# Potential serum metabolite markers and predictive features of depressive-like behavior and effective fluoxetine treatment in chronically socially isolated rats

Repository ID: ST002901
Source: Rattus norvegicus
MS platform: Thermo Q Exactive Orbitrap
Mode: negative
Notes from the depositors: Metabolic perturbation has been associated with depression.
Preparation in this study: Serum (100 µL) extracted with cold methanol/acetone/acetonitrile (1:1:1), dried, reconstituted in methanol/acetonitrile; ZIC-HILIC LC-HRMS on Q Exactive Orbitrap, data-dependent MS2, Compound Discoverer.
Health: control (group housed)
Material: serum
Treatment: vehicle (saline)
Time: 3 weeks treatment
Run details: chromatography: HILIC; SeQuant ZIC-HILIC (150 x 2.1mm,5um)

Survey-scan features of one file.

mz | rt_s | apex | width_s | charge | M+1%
87.009 | 1266 | 1.2e6 | 26 | - | -
87.009 | 1276 | 1.1e6 | 13 | - | -
89.025 | 1279 | 3.4e7 | 43 | 1 | 3
112.987 | 1279 | 1.8e6 | 82 | - | -
92.035 | 1279 | 7.9e5 | 66 | - | -
87.009 | 1309 | 1.1e6 | 23 | - | -
92.035 | 1309 | 7.4e5 | 23 | - | -
92.035 | 1325 | 7.9e5 | 20 | - | -
89.025 | 1338 | 3.1e7 | 20 | - | -
92.035 | 1345 | 7.4e5 | 30 | - | -
89.025 | 1348 | 3.2e7 | 23 | - | -
91.004 | 1352 | 2.3e6 | 16 | - | -
87.009 | 1371 | 1.1e6 | 13 | - | -
91.004 | 1375 | 2.5e6 | 23 | - | -
92.035 | 1375 | 7.5e5 | 13 | - | -
89.025 | 1378 | 3.2e7 | 36 | - | -
190.929 | 1378 | 3.2e6 | 36 | 1 | 3
146.940 | 1378 | 1.3e6 | 36 | 1 | 2
91.004 | 1388 | 2.5e6 | 13 | - | -
89.025 | 1394 | 3.3e7 | 16 | 1 | 3
87.009 | 1394 | 1.1e6 | 23 | - | -
160.843 | 1394 | 6.0e5 | 36 | - | -
91.004 | 1398 | 2.4e6 | 10 | - | -
162.840 | 1401 | 7.3e5 | 230 | - | -
91.004 | 1414 | 2.8e6 | 40 | 1 | 3
87.009 | 1414 | 1.2e6 | 26 | - | -
89.025 | 1417 | 3.1e7 | 13 | - | -
89.025 | 1424 | 3.3e7 | 20 | 1 | 3
112.987 | 1424 | 1.9e6 | 155 | - | -
92.035 | 1424 | 7.9e5 | 56 | - | -
92.035 | 1437 | 6.8e5 | 27 | - | -
112.987 | 1454 | 1.8e6 | 82 | - | -
87.009 | 1454 | 1.2e6 | 43 | - | -
90.028 | 1454 | 1.1e6 | 20 | - | -
92.035 | 1454 | 7.8e5 | 82 | - | -
91.004 | 1467 | 2.2e6 | 26 | - | -
89.025 | 1470 | 3.2e7 | 46 | 1 | 3
160.843 | 1470 | 7.4e5 | 13 | - | -
87.009 | 1474 | 1.1e6 | 30 | - | -
91.004 | 1483 | 2.9e6 | 56 | - | -
91.004 | 1490 | 1.9e6 | 20 | - | -
90.028 | 1490 | 1.1e6 | 46 | - | -
87.009 | 1507 | 1.1e6 | 26 | - | -
160.843 | 1507 | 9.4e5 | 40 | - | -
162.840 | 1507 | 8.9e5 | 56 | - | -
89.025 | 1520 | 2.9e7 | 40 | - | -
160.843 | 1523 | 1.0e6 | 20 | - | -
92.035 | 1526 | 5.8e5 | 16 | - | -
91.004 | 1530 | 2.1e6 | 13 | - | -
112.987 | 1530 | 1.2e6 | 140 | - | -
90.028 | 1543 | 8.9e5 | 77 | - | -
87.009 | 1553 | 1.0e6 | 36 | - | -
160.843 | 1553 | 1.0e6 | 27 | - | -
162.840 | 1553 | 9.9e5 | 40 | - | -
61.988 | 1553 | 6.2e5 | 33 | - | -
87.009 | 1573 | 9.0e5 | 23 | - | -
160.843 | 1593 | 1.6e6 | 34 | - | -
87.009 | 1593 | 8.7e5 | 27 | - | -
61.988 | 1606 | 5.9e5 | 40 | - | -
160.843 | 1613 | 1.4e6 | 20 | - | -
89.025 | 1616 | 2.5e7 | 20 | - | -
91.004 | 1616 | 1.2e6 | 20 | - | -
89.025 | 1626 | 2.5e7 | 60 | 1 | 3
87.009 | 1626 | 8.5e5 | 17 | - | -
162.840 | 1630 | 1.6e6 | 80 | - | -
160.843 | 1643 | 1.7e6 | 57 | 1 | 3
91.004 | 1643 | 1.5e6 | 34 | - | -
87.009 | 1643 | 8.0e5 | 41 | - | -
187.862 | 1673 | 1.1e6 | 121 | - | -
189.859 | 1673 | 6.9e5 | 121 | - | -
89.025 | 1677 | 2.0e7 | 27 | 1 | 3
91.004 | 1680 | 9.0e5 | 20 | - | -
91.004 | 1684 | 9.6e5 | 57 | - | -
197.809 | 1704 | 8.2e5 | 91 | 1 | 2
195.812 | 1704 | 6.5e5 | 91 | 1 | 2
90.028 | 1707 | 5.8e5 | 47 | - | -
89.025 | 1717 | 1.6e7 | 34 | - | -
61.988 | 1731 | 5.9e5 | 17 | - | -
91.004 | 1744 | 7.5e5 | 27 | - | -
89.025 | 1785 | 1.2e7 | 45 | 1 | 4
89.025 | 1834 | 1.0e7 | 14 | - | -
89.025 | 1855 | 9.3e6 | 21 | - | -
89.025 | 1865 | 7.9e6 | 14 | - | -
89.025 | 1915 | 7.5e6 | 14 | - | -
61.988 | 1926 | 1.0e6 | 21 | - | -
61.988 | 1940 | 1.0e6 | 14 | - | -
61.988 | 1954 | 1.1e6 | 21 | - | -
61.988 | 1972 | 1.2e6 | 21 | - | -
